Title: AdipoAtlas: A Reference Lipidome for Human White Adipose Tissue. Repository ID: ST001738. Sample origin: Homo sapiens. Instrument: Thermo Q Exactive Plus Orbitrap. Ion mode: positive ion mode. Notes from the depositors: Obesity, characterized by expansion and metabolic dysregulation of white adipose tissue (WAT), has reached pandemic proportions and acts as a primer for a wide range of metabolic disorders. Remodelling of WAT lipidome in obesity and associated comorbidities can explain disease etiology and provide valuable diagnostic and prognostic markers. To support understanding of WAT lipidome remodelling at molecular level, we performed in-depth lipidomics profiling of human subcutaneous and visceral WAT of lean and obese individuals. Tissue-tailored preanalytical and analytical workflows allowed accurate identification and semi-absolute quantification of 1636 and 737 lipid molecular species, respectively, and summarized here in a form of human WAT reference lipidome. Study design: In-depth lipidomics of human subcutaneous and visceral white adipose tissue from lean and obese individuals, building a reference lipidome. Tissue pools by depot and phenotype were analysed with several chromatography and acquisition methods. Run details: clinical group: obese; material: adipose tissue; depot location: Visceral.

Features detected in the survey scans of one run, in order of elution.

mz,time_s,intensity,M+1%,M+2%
161.082,862,6.1e5,-,-
214.095,862,4.5e5,-,-
177.981,863,2.0e6,-,-
153.114,863,1.6e6,-,-
201.002,863,2.0e5,-,-
419.316,863,1.8e5,-,-
214.085,865,5.9e5,-,-
218.010,866,2.5e5,-,-
178.109,868,1.4e6,-,-
210.058,868,9.8e5,-,-
161.082,868,7.5e5,12,-
187.098,869,1.9e5,-,-
158.978,871,8.3e5,-,-
170.027,871,3.1e5,-,-
218.010,871,2.6e5,-,-
171.102,871,2.0e5,-,-
214.084,873,5.1e5,-,-
162.969,873,1.3e6,-,-
214.095,874,4.2e5,-,-
201.002,874,1.7e5,-,-
214.095,875,4.4e5,-,-
152.101,875,2.7e5,-,-
205.086,875,1.9e5,-,-
158.973,879,2.0e6,-,-
176.023,879,1.0e6,-,-
210.058,880,9.2e5,-,-
214.084,880,6.3e5,-,-
198.996,880,2.6e5,-,-
218.010,882,2.8e5,-,-
178.109,885,1.3e6,-,-
175.098,885,5.8e5,-,-
152.101,885,2.6e5,-,-
223.097,886,4.3e5,-,-
198.997,887,2.0e5,-,-
171.102,887,1.9e5,-,-
214.085,888,4.3e5,-,-
178.109,889,1.4e6,-,-
158.154,889,1.3e6,-,-
210.058,889,9.6e5,-,-
176.093,889,9.5e5,-,-
201.002,889,1.8e5,-,-
166.052,889,2.6e5,-,-
214.084,891,5.8e5,-,-
153.114,891,2.1e6,-,-
201.002,892,2.1e5,-,-
153.114,893,2.4e6,-,-
165.051,894,1.7e6,-,-
158.154,894,1.5e6,-,-
184.062,894,2.6e5,-,-
